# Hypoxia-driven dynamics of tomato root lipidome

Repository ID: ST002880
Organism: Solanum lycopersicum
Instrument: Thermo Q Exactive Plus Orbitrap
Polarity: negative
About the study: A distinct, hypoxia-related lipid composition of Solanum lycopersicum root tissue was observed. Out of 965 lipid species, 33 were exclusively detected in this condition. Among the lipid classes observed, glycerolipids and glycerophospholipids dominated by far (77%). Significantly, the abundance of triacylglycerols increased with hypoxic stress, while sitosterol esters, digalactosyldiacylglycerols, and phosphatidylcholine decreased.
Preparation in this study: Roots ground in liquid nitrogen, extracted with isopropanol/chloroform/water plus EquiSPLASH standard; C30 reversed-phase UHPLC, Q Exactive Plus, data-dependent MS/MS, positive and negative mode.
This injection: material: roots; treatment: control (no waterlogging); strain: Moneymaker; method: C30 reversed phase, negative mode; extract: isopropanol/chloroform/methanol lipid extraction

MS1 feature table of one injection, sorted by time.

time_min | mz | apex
1.20 | 562.3149 | 4.2e5
1.20 | 160.8408 | 3.4e5
1.20 | 301.1657 | 3.3e5
1.20 | 394.1868 | 3.0e5
1.20 | 162.8380 | 3.0e5
1.20 | 369.1530 | 2.9e5
1.20 | 155.8645 | 2.7e5
1.20 | 193.8148 | 2.6e5
1.20 | 209.8332 | 2.4e5
1.20 | 303.9726 | 2.4e5
1.20 | 259.8162 | 2.1e5
1.20 | 167.8331 | 2.0e5
1.20 | 357.2284 | 1.9e5
1.20 | 305.9698 | 1.8e5
1.20 | 169.8624 | 1.5e5
1.20 | 169.8331 | 1.5e5
1.20 | 239.0668 | 1.4e5
1.20 | 172.8291 | 1.3e5
1.20 | 237.1494 | 1.1e5
1.20 | 167.8361 | 9.5e4
1.20 | 317.8222 | 9.2e4
1.20 | 306.7343 | 8.7e4
1.20 | 297.7333 | 8.0e4
1.20 | 118.9444 | 8.0e4
1.20 | 381.1532 | 7.8e4
1.20 | 164.8351 | 7.5e4
1.20 | 443.8233 | 6.9e4
1.23 | 207.8361 | 6.8e5
1.23 | 311.1688 | 6.7e5
1.23 | 440.1925 | 6.5e5
1.23 | 179.8914 | 5.7e5
1.23 | 163.8963 | 4.1e5
1.23 | 430.1637 | 2.9e5
1.23 | 314.7661 | 2.7e5
1.23 | 312.7690 | 2.7e5
1.23 | 135.8935 | 2.5e5
1.23 | 181.8885 | 2.2e5
1.23 | 168.8352 | 2.0e5
1.23 | 554.1698 | 1.9e5
1.23 | 304.7371 | 1.4e5
